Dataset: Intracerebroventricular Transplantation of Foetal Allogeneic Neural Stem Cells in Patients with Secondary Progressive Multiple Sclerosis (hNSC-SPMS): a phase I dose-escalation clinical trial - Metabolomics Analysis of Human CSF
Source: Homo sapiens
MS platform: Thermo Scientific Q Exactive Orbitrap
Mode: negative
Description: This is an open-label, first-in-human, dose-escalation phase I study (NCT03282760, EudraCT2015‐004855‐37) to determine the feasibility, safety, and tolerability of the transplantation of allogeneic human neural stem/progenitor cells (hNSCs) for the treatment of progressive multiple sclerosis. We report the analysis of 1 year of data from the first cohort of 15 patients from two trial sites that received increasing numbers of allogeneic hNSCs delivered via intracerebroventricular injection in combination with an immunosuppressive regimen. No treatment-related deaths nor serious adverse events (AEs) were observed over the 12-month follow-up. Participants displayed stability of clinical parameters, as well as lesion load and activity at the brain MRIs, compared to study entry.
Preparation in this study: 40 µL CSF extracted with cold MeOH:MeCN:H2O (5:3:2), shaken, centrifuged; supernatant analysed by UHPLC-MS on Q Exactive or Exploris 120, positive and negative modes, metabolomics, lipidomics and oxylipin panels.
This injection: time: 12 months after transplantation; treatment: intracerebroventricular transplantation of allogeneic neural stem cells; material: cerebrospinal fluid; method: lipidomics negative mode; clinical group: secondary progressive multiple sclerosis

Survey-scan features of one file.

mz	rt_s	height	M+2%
493.0695	151	9.5e4	-
525.0598	151	9.1e4	-
450.0614	151	9.0e4	-
321.0625	151	1.1e5	-
283.1663	151	1.1e5	-
313.0424	151	1.0e5	-
500.0725	152	9.7e4	-
243.0355	152	9.6e4	-
261.0417	152	9.3e4	-
407.0859	152	8.3e4	-
164.0820	152	7.6e4	-
141.0656	152	5.8e4	-
504.1220	154	1.1e5	-
242.0385	154	9.2e4	-
653.0885	154	8.4e4	-
168.1020	154	4.3e4	-
685.1715	155	8.8e4	-
499.0718	156	1.2e5	-
849.2202	156	9.0e4	-
271.0129	156	7.8e4	-
139.0864	156	3.9e4	-
850.2215	156	8.7e4	-
909.1875	157	8.3e4	-
530.1378	157	6.9e4	-
343.0368	157	4.3e4	-
185.1540	157	7.0e4	-
236.9709	157	6.9e4	-
208.9759	157	6.0e4	-
493.0689	158	1.1e5	-
199.1330	159	5.9e4	-
170.0812	159	4.9e4	-
195.1134	159	4.6e4	-
223.1219	159	1.1e5	-
279.2333	159	1.0e5	-
171.1381	159	6.7e4	-
212.1288	159	4.3e4	-
141.0657	159	4.0e4	-
359.0118	160	8.3e4	-
242.2206	160	7.3e4	-
218.0061	160	6.2e4	-
157.0972	160	5.0e4	-
168.1020	160	4.0e4	-
1001.2169	161	1.1e5	-
893.1561	161	1.1e5	-
699.0760	161	1.0e5	-
453.0374	161	1.0e5	-
525.2483	161	6.0e4	-
803.1055	161	7.9e4	-
463.3282	161	7.5e4	-
153.0660	161	3.2e4	-
338.9899	162	6.9e4	-
585.0988	162	6.9e4	-
305.9637	162	6.6e4	-
306.9612	163	9.3e4	-
567.0884	163	9.3e4	-
477.2490	163	8.4e4	-
159.9746	163	5.1e4	-
157.0860	163	4.8e4	-
274.9718	164	1.0e5	-
179.9046	164	9.4e4	-
421.0486	164	7.0e4	-
225.3775	164	6.2e4	-
224.6705	164	5.2e4	-
595.1562	165	9.0e4	-
371.1205	165	8.9e4	-
397.2441	165	8.6e4	-
316.0576	165	7.0e4	-
137.0263	165	6.0e4	-
711.0719	166	1.1e5	-
436.2061	166	8.5e4	-
223.6762	166	8.1e4	-
418.9600	166	7.4e4	-
317.0550	166	6.6e4	-
312.4978	167	5.3e4	-
998.2594	167	1.2e5	-
659.0263	167	8.7e4	-
737.0938	167	7.3e4	-
761.0421	167	6.7e4	-
417.0722	168	7.3e4	-
1078.2532	168	1.2e5	-
733.0654	168	9.8e4	-
375.0589	168	7.8e4	-
202.9867	168	6.2e4	-
546.1161	169	9.9e4	-
477.2490	169	9.6e4	-
152.0048	169	4.9e4	-
449.0818	170	9.1e4	-
390.3128	170	7.8e4	-
647.1316	171	1.1e5	-
146.9648	172	1.1e5	-
163.0867	172	5.4e4	-
530.1360	173	1.0e5	-
226.9867	173	8.0e4	-
340.0015	174	9.4e4	-
388.0983	174	9.6e4	-
167.0433	174	9.4e4	-
565.1638	174	9.1e4	-
150.9877	175	8.7e4	-
167.0816	175	6.6e4	-
183.1132	175	6.4e4	-
209.1289	175	5.8e4	-
137.0263	175	5.5e4	-
509.0096	176	8.2e4	-
150.0663	176	8.0e4	-
999.2578	176	7.9e4	-
383.3162	176	6.2e4	-
181.0974	176	5.5e4	-
433.0286	177	6.0e4	-
222.6834	177	4.7e4	-
659.0267	177	7.8e4	-
660.0265	177	6.6e4	-
232.9242	177	6.4e4	-
655.0672	177	5.6e4	-
656.0685	177	4.9e4	-
212.1289	177	4.8e4	-
152.0049	177	3.7e4	-
140.0706	177	1.0e5	-
167.0438	177	8.5e4	-
283.7623	177	6.0e4	-
168.1020	177	5.0e4	-
535.1538	177	4.7e4	-
425.2767	178	8.9e4	-
613.0765	178	7.4e4	-
407.2654	178	6.1e4	-
351.2518	178	6.1e4	-
143.0450	178	5.5e4	-
222.1245	178	4.4e4	-
159.9747	178	4.0e4	-
282.7641	178	3.9e4	-
368.2421	178	3.1e4	-
339.3267	179	6.0e4	-
896.4067	179	5.7e4	-
201.9361	179	5.4e4	-
269.1510	179	4.5e4	-
228.1238	179	3.0e4	-
641.1068	179	9.2e4	-
223.1448	179	6.0e4	-
533.1552	179	5.7e4	-
224.1403	179	2.9e4	-
641.0143	179	2.8e4	-
152.0707	179	2.7e4	-
571.1117	180	1.1e5	63
642.1075	180	8.0e4	-
418.3262	180	5.2e4	-
380.0003	180	3.5e4	-
565.0170	180	2.4e4	-
309.2799	180	2.4e4	-
228.1602	180	6.5e4	-
141.0658	180	3.4e4	-
507.0311	180	3.1e4	-
187.0968	180	2.9e4	-
158.9713	180	2.3e4	-
686.1161	180	8.5e4	-
305.9637	180	7.2e4	-
519.8537	180	7.1e4	-
137.0709	180	6.7e4	-
725.1263	180	6.3e4	-
1149.2744	180	5.2e4	-
415.0924	180	4.9e4	-
681.1491	180	4.8e4	-
376.0432	180	4.8e4	-
254.0745	180	3.6e4	-
701.1655	180	3.5e4	-
179.0557	180	3.4e4	-
225.1242	180	3.3e4	-
364.9860	180	2.2e4	-
539.0927	181	1.1e5	-
453.0372	181	1.0e5	-
804.1072	181	9.5e4	-
658.1412	181	8.9e4	-
805.1057	181	8.7e4	-
479.0721	181	7.7e4	-
274.9718	181	7.5e4	-
659.1374	181	7.4e4	-
389.0583	181	6.9e4	-
710.1651	181	6.0e4	-
306.9614	181	5.2e4	-
1147.2750	181	5.1e4	-
703.1435	181	4.8e4	-
693.1231	181	4.8e4	-
563.1302	181	4.3e4	-
414.9976	181	4.2e4	-
580.0703	181	4.2e4	-
699.1480	181	4.1e4	-
163.0605	181	3.9e4	-
1209.2460	181	3.7e4	-
824.1143	181	3.4e4	-
567.0882	181	3.2e4	-
505.1062	181	3.2e4	-
735.0648	181	2.8e4	-
821.1165	182	1.2e5	59
748.1682	182	9.7e4	-
167.0439	182	8.6e4	-
519.8345	182	8.0e4	-
397.3324	182	6.5e4	-
389.0956	182	4.8e4	-
226.1444	182	3.2e4	-
438.8246	182	2.2e4	-
615.1607	182	2.1e4	-
831.0831	183	9.8e4	44
1344.2056	183	4.2e4	-
202.0291	183	4.0e4	-
164.8179	183	3.7e4	-
492.9961	183	3.6e4	-
186.1129	183	2.6e4	-
755.1329	184	9.7e4	-
584.0475	184	6.4e4	-
491.9981	184	5.9e4	-
717.1048	184	5.2e4	-
207.1134	184	3.6e4	-
753.1028	184	3.2e4	-
297.2798	184	4.8e4	-
151.0867	185	3.4e4	-
884.1133	185	2.8e4	-
686.1720	185	2.8e4	-
684.1734	185	7.6e4	-
757.1317	185	3.4e4	-
130.0399	185	2.1e4	-
449.0610	185	2.9e4	-
193.0978	185	2.9e4	-
248.1406	185	2.2e4	-
192.1136	185	2.1e4	-
646.1308	185	1.7e4	-
411.3482	186	4.2e4	-
224.1287	186	2.1e4	-
161.0711	186	1.3e4	-
255.1350	186	2.5e4	-
209.0929	186	1.4e4	-
525.1324	186	1.4e4	-
390.3128	187	8.4e4	-
688.1142	187	2.2e4	-
705.0971	187	1.8e4	-
205.1592	187	1.4e4	-
507.0480	187	7.4e4	-
721.1278	187	5.6e4	109
715.1261	187	3.9e4	52
667.1417	188	8.3e4	-
387.0612	188	2.5e4	-
327.0942	188	2.3e4	-
265.1558	188	1.4e4	-
227.1400	188	1.4e4	-
625.1490	188	5.9e4	44
749.1448	188	4.9e4	-
669.1741	188	2.8e4	-
463.0605	188	2.5e4	-
663.1235	188	1.7e4	-
833.1902	188	1.6e4	-
662.1266	188	1.6e4	-
206.0931	189	1.3e4	-
661.1254	189	2.0e4	-
688.1453	189	1.9e4	-
657.0673	189	1.6e4	-
156.0656	189	1.2e4	-
229.1442	189	1.2e4	-
337.3115	189	7.4e4	-
885.1136	189	2.4e4	-
657.1586	189	1.5e4	-
125.0708	189	1.2e4	-
459.3274	189	1.2e4	-
797.1268	190	9.6e4	108
921.1328	190	2.0e4	77
727.1088	190	1.3e4	-
915.5998	190	1.3e4	-
824.1464	190	7.4e4	61
761.1502	190	3.3e4	72
670.1756	190	1.8e4	-
425.3637	191	5.8e4	-
262.1562	191	1.8e4	-
270.1464	191	1.6e4	-
432.1241	191	1.3e4	-
241.1194	191	1.2e4	-
213.1241	191	1.2e4	-
257.1509	191	1.2e4	-
285.2709	191	1.1e4	-
653.1440	191	1.1e4	-
185.0813	191	1.1e4	-
572.1122	191	1.1e4	-
150.0550	192	1.5e4	-
208.0973	192	1.3e4	-
341.2082	192	1.0e4	-
139.0866	192	2.5e4	-
219.1135	192	1.7e4	-
199.1083	192	1.0e4	-
803.1609	192	1.2e5	60
789.1457	192	6.5e4	-
521.1011	192	3.8e4	-
819.5952	192	1.1e4	-
790.1450	193	5.5e4	33
325.3113	193	3.0e4	-
898.1529	193	1.4e4	-
535.4093	193	1.1e4	-
857.0938	193	6.2e4	86
220.1091	193	1.4e4	-
779.1167	194	8.8e4	84
439.3793	194	3.4e4	-
827.1744	194	3.1e4	-
655.0891	194	2.8e4	-
824.1153	194	2.0e4	-
208.1086	194	1.7e4	-
894.2061	194	3.2e4	53
783.1136	194	2.6e4	-
867.1875	194	2.3e4	77
878.2165	194	1.9e4	-
877.2168	194	1.7e4	-
714.0531	194	1.5e4	-
641.5733	194	1.1e4	-
267.1354	194	1.1e4	-
162.0663	194	8.7e3	-
806.1033	195	3.6e4	-
929.1327	195	2.2e4	94
713.0531	195	1.8e4	-
875.1452	195	1.5e4	-
533.1559	195	1.1e5	34
956.1539	195	3.5e4	80
376.9877	195	1.2e4	-
281.1510	195	1.1e4	-
200.1732	196	1.0e4	-
173.0712	196	9.9e3	-
192.0772	196	9.2e3	-
143.0814	196	9.1e3	-
156.9801	197	1.3e4	-
782.1152	197	4.2e4	-
205.0978	197	1.3e4	-
351.0165	197	1.2e4	-
148.0506	197	8.4e3	-
339.3270	198	9.3e4	-
317.0038	198	1.1e4	-
187.0969	198	1.0e4	-
218.9989	198	9.4e3	-
132.0443	198	9.1e3	-
169.0610	198	8.8e3	-
729.1787	198	8.7e4	58
224.0322	198	6.1e4	-
344.0388	198	3.8e4	-
237.9922	198	3.2e4	-
318.9943	198	2.3e4	-
243.9531	198	2.0e4	-
365.0321	198	1.7e4	-
177.9675	198	1.2e4	-
199.0458	198	1.1e4	-
152.0819	198	1.1e4	-
205.1593	198	1.1e4	-
140.0818	198	8.5e3	-
719.1500	198	1.1e5	85
283.0289	198	8.1e4	16
329.0219	198	5.7e4	-
345.0343	198	3.2e4	-
453.3952	198	2.5e4	-
687.1705	198	2.2e4	-
337.2365	198	2.0e4	-
767.2054	198	1.7e4	-
194.0929	198	1.4e4	-
231.1431	198	1.1e4	-
167.0442	198	9.4e3	-
254.9486	199	1.7e4	-
535.4033	199	1.4e4	-
235.1450	199	1.3e4	-
242.1398	199	1.2e4	-
761.5850	199	1.7e4	-
653.1440	199	1.6e4	-
615.1611	199	1.5e4	-
259.1219	199	1.4e4	-
244.1555	199	1.4e4	-
265.1560	199	1.4e4	-
746.1692	200	9.4e4	56
722.1483	200	5.0e4	-
686.1718	200	4.4e4	-
172.9934	200	4.2e4	-
269.0133	200	4.0e4	-
195.1134	200	3.7e4	-
563.1301	200	1.4e4	-
872.1657	200	1.2e4	-
203.9904	200	1.2e4	-
467.4107	200	1.0e4	-
245.1508	200	9.5e3	-
235.9789	200	9.4e3	-
162.0664	200	8.8e3	-
215.0927	200	8.3e3	-
344.9993	200	5.5e4	-
222.9768	200	5.4e4	-
533.3524	200	4.2e4	-
261.1457	200	1.6e4	-
234.1248	200	1.5e4	-
166.0977	200	1.4e4	-
203.0592	200	1.3e4	-
231.0904	200	1.2e4	-
223.1200	200	1.2e4	-
224.9739	200	1.2e4	-
126.0548	200	8.8e3	-
194.9812	201	2.9e4	-
188.9712	201	2.9e4	-
196.1086	201	1.1e4	-
427.0025	201	9.9e3	-
137.0265	201	9.7e3	-
202.1444	201	9.6e3	-
189.1027	201	9.3e3	-
359.0151	201	1.0e5	-
353.3429	201	4.6e4	-
189.0068	201	4.0e4	-
159.0141	201	3.6e4	-
